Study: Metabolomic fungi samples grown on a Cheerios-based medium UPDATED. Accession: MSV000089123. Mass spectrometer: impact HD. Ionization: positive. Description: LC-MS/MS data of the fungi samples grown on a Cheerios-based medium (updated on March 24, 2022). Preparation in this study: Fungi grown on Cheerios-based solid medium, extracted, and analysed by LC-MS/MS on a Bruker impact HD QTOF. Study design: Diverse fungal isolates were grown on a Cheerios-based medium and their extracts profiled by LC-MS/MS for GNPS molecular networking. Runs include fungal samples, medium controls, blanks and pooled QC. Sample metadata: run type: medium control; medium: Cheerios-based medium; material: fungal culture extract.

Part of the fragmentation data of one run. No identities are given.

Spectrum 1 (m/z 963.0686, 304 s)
270.1466 (11), 296.1972 (18), 355.1996 (42), 440.2508 (50), 441.2531 (13), 454.2675 (14), 537.3406 (9), 568.3055 (9), 653.3618 (29), 654.3678 (13), 665.3961 (8), 738.4160 (32), 739.4189 (11), 816.4967 (100), 817.5021 (42), 818.5056 (14), 823.4702 (34), 824.4664 (22)

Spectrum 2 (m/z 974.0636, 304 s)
270.1455 (24), 355.1981 (53), 356.1999 (19), 440.2467 (39), 441.2529 (14), 454.2664 (39), 455.2724 (17), 653.3633 (35), 667.3849 (12), 738.4217 (25), 752.4289 (22), 823.4734 (33), 824.4756 (15), 837.4818 (25), 838.4821 (100), 839.4825 (51), 841.4984 (47), 842.4920 (20)

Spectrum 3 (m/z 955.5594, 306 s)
270.1459 (11), 282.1815 (24), 355.1976 (39), 408.2267 (10), 440.2508 (40), 441.2545 (11), 454.2680 (13), 523.3202 (10), 653.3635 (33), 654.3619 (11), 738.4111 (38), 739.4128 (15), 802.4816 (100), 803.4879 (49), 804.4873 (12), 823.4643 (42), 824.4672 (19), 910.5031 (9)

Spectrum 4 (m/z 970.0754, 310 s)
270.1461 (13), 296.1977 (17), 355.1985 (43), 356.1999 (10), 408.2277 (10), 454.2657 (77), 455.2689 (21), 537.3392 (8), 582.3250 (10), 667.3761 (30), 668.3809 (15), 752.4272 (31), 753.4293 (14), 816.4965 (100), 817.4982 (35), 818.5015 (11), 837.4785 (43), 838.4799 (16)

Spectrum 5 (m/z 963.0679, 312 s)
270.1450 (14), 282.1813 (21), 355.1985 (48), 356.2019 (11), 408.2258 (11), 454.2675 (67), 455.2667 (17), 523.3268 (16), 651.3756 (9), 667.3782 (30), 668.3804 (19), 752.4297 (40), 753.4369 (14), 802.4805 (100), 803.4858 (45), 804.4857 (11), 837.4819 (43), 838.4768 (15)

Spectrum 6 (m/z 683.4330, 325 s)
123.0423 (6), 181.0846 (4), 197.0816 (3), 207.1034 (3), 209.0804 (5), 237.1096 (3), 251.1272 (3), 255.1204 (3), 267.1198 (3), 291.1515 (7), 299.1986 (3), 307.1471 (5), 319.1446 (30), 320.1518 (6), 329.1592 (2), 605.3420 (3), 665.3643 (5), 683.4348 (100)

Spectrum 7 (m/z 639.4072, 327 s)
123.0416 (5), 123.0838 (4), 137.0576 (7), 179.1049 (4), 181.0827 (5), 193.0811 (5), 207.1018 (3), 209.0758 (4), 221.1158 (3), 223.0930 (5), 253.1058 (4), 295.1551 (4), 309.1303 (3), 313.1651 (5), 323.1497 (5), 329.1585 (4), 369.1897 (3), 639.4072 (100)

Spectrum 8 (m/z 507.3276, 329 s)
99.0461 (4), 123.0421 (6), 123.0803 (5), 139.0758 (6), 209.0781 (4), 251.1264 (5), 263.1271 (4), 267.1216 (4), 279.1604 (3), 342.1034 (3), 370.0912 (4), 371.1041 (16), 383.1074 (6), 384.1023 (3), 439.1635 (3), 505.3076 (5), 505.3530 (6), 507.3282 (100)

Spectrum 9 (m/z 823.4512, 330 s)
286.1825 (5), 304.1924 (11), 305.1958 (3), 332.1859 (2), 447.2289 (6), 459.2281 (100), 460.2324 (29), 461.2332 (6), 745.4212 (4), 746.4246 (3), 805.4413 (24), 806.4474 (14), 807.4517 (5), 823.4520 (68)

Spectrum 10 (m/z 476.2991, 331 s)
97.0673 (5), 113.0621 (5), 123.0423 (5), 123.0825 (9), 137.0577 (6), 137.0960 (5), 181.0864 (8), 237.1135 (5), 253.1418 (5), 266.0993 (12), 361.2722 (5), 364.1757 (14), 378.2256 (31), 379.2314 (5), 417.2682 (4), 473.3465 (55), 474.3515 (49), 476.2988 (100)

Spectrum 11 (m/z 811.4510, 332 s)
123.0424 (2), 246.1863 (4), 274.1822 (3), 292.1925 (100), 293.1949 (18), 294.1953 (2), 435.2340 (2), 447.2287 (29), 448.2309 (9), 793.4420 (7), 794.4415 (3), 811.4505 (13)

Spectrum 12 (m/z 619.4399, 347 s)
181.0823 (15), 209.0808 (12), 237.1121 (9), 267.9453 (8), 329.1632 (15), 331.9505 (9), 351.9616 (12), 393.9731 (22), 413.9781 (12), 415.9724 (17), 455.9901 (20), 475.9957 (28), 477.9888 (45), 540.0062 (83), 541.0043 (10), 558.0156 (40), 617.3592 (9), 619.4384 (100)
